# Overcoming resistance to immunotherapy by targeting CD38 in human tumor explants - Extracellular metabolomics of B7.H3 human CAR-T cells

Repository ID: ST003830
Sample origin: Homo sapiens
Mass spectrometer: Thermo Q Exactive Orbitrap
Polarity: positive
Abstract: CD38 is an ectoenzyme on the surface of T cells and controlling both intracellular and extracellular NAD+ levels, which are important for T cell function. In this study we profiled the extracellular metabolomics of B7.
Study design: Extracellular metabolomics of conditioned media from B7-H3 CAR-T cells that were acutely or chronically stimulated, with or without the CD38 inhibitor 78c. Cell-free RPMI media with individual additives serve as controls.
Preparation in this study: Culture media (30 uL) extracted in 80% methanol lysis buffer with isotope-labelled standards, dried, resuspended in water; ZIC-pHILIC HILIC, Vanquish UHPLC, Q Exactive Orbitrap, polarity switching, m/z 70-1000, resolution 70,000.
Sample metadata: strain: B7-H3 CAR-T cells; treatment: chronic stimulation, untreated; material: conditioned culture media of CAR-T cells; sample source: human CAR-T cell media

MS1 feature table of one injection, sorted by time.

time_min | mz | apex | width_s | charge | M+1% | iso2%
17.84 | 813.776 | 1.4e6 | 15 | - | - | -
17.84 | 403.886 | 1.3e6 | 27 | - | - | -
17.84 | 539.848 | 1.2e6 | 10 | - | - | -
17.84 | 687.802 | 1.2e6 | 18 | - | - | -
17.84 | 718.802 | 1.1e6 | 22 | - | - | -
17.84 | 612.838 | 1.1e6 | 17 | 2 | 40 | -
17.84 | 674.838 | 9.5e5 | 18 | - | - | -
17.84 | 519.839 | 9.3e5 | 10 | - | - | -
17.84 | 855.765 | 9.1e5 | 24 | - | - | -
17.84 | 292.921 | 8.2e5 | 21 | - | - | -
17.84 | 625.788 | 7.8e5 | 18 | - | - | -
17.84 | 466.842 | 7.6e5 | 18 | - | - | -
17.84 | 102.974 | 7.2e5 | 26 | - | - | -
17.84 | 877.747 | 6.3e5 | 6 | - | - | -
17.84 | 770.313 | 5.4e5 | 23 | - | - | -
17.84 | 781.304 | 5.3e5 | 22 | - | - | -
17.84 | 929.760 | 4.9e5 | 21 | - | - | -
17.84 | 708.313 | 4.8e5 | 8 | - | - | -
17.84 | 435.855 | 4.5e5 | 19 | - | - | -
17.84 | 248.931 | 4.1e5 | 32 | - | - | -
17.84 | 442.876 | 3.8e5 | 22 | - | - | -
17.84 | 70.754 | 3.7e5 | 23 | - | - | -
17.84 | 253.932 | 3.4e5 | 34 | - | - | -
17.84 | 72.757 | 3.4e5 | 21 | - | - | -
17.84 | 73.196 | 3.2e5 | 22 | - | - | -
17.84 | 73.196 | 3.0e5 | 24 | - | - | -
17.85 | 487.868 | 1.1e6 | 23 | - | - | -
17.85 | 926.784 | 6.7e5 | 16 | - | - | -
17.85 | 128.964 | 6.4e5 | 17 | - | - | -
17.85 | 888.741 | 6.4e5 | 24 | 1 | 68 | -
17.85 | 442.901 | 5.4e5 | 24 | - | - | -
17.85 | 854.295 | 4.6e5 | 19 | - | - | -
17.85 | 979.767 | 4.5e5 | 13 | - | - | -
17.85 | 302.905 | 4.1e5 | 27 | - | - | -
17.85 | 779.833 | 3.8e5 | 11 | - | - | -
17.87 | 128.916 | 1.4e6 | 19 | - | - | -
17.87 | 317.916 | 6.3e5 | 29 | - | - | -
17.87 | 656.833 | 5.6e5 | 25 | - | - | -
17.87 | 79.646 | 2.7e5 | 23 | - | - | -
17.87 | 292.876 | 2.6e5 | 6 | - | - | -
17.89 | 128.993 | 1.6e6 | 5 | - | - | -
17.89 | 531.833 | 8.7e5 | 24 | 1 | 56 | -
17.89 | 106.972 | 6.4e5 | 33 | - | - | -
17.89 | 805.760 | 5.0e5 | 21 | - | - | -
17.89 | 104.008 | 4.1e5 | 31 | - | - | -
17.89 | 908.746 | 3.9e5 | 15 | - | - | -
17.89 | 761.294 | 3.7e5 | 10 | - | - | -
17.89 | 939.749 | 3.7e5 | 28 | - | - | -
17.89 | 582.340 | 3.6e5 | 13 | - | - | -
17.91 | 128.961 | 1.3e6 | 30 | - | - | -
17.91 | 623.829 | 1.1e6 | 22 | - | - | -
17.91 | 917.767 | 9.8e5 | 22 | - | - | -
17.91 | 700.768 | 5.1e5 | 21 | - | - | -
17.91 | 357.909 | 5.1e5 | 23 | - | - | -
17.91 | 186.957 | 3.9e5 | 30 | - | - | -
17.91 | 342.896 | 2.9e5 | 15 | - | - | -
17.91 | 136.076 | 2.8e5 | 21 | - | - | -
17.93 | 740.815 | 3.9e5 | 21 | - | - | -
17.93 | 666.322 | 3.7e5 | 21 | - | - | -
17.97 | 84.964 | 4.3e5 | 22 | - | - | -
17.97 | 286.928 | 3.1e5 | 11 | - | - | -
17.97 | 381.904 | 3.0e5 | 8 | - | - | -
17.99 | 234.077 | 1.8e6 | 54 | - | - | -
18.03 | 186.944 | 2.7e5 | 9 | - | - | -
18.05 | 736.749 | 4.7e5 | 9 | - | - | -
18.05 | 407.189 | 3.2e5 | 14 | - | - | -
18.05 | 758.731 | 2.4e5 | 12 | - | - | -
18.06 | 608.803 | 9.8e5 | 9 | - | - | -
18.06 | 692.785 | 8.5e5 | 9 | - | - | -
18.06 | 674.748 | 7.2e5 | 7 | - | - | -
18.06 | 144.920 | 3.9e5 | 14 | - | - | -
18.06 | 922.749 | 3.7e5 | 8 | - | - | -
18.06 | 780.711 | 3.3e5 | 8 | - | - | -
18.06 | 900.767 | 3.2e5 | 8 | - | - | -
18.08 | 502.813 | 2.6e6 | 9 | - | - | -
18.08 | 568.785 | 2.3e6 | 9 | 1 | 6 | 9
18.08 | 586.822 | 1.1e6 | 9 | - | - | -
18.08 | 608.777 | 1.1e6 | 9 | - | - | -
18.08 | 546.803 | 1.1e6 | 9 | - | - | -
18.08 | 630.785 | 9.9e5 | 9 | - | - | -
18.08 | 648.822 | 8.6e5 | 11 | - | - | -
18.08 | 140.972 | 4.2e5 | 28 | - | - | -
18.08 | 820.731 | 3.9e5 | 7 | - | - | -
18.08 | 776.766 | 2.8e5 | 10 | - | - | -
18.08 | 842.711 | 2.8e5 | 7 | - | - | -
18.08 | 504.812 | 2.4e5 | 12 | - | - | -
18.08 | 714.740 | 2.4e5 | 7 | - | - | -
18.10 | 418.857 | 2.7e6 | 10 | - | - | -
18.10 | 440.839 | 2.0e6 | 10 | 1 | 7 | 9
18.10 | 502.839 | 1.4e6 | 10 | - | - | -
18.10 | 330.877 | 1.0e6 | 10 | - | - | -
18.10 | 670.804 | 8.7e5 | 10 | - | - | -
18.10 | 714.767 | 7.6e5 | 10 | - | - | -
18.10 | 652.768 | 6.6e5 | 10 | - | - | -
18.10 | 732.804 | 6.6e5 | 9 | - | - | -
18.10 | 436.841 | 6.4e5 | 8 | - | - | -
18.10 | 754.785 | 5.2e5 | 9 | - | - | -
18.10 | 798.749 | 3.5e5 | 10 | - | - | -
18.10 | 838.767 | 3.3e5 | 10 | - | - | -
18.10 | 626.839 | 2.4e5 | 13 | - | - | -
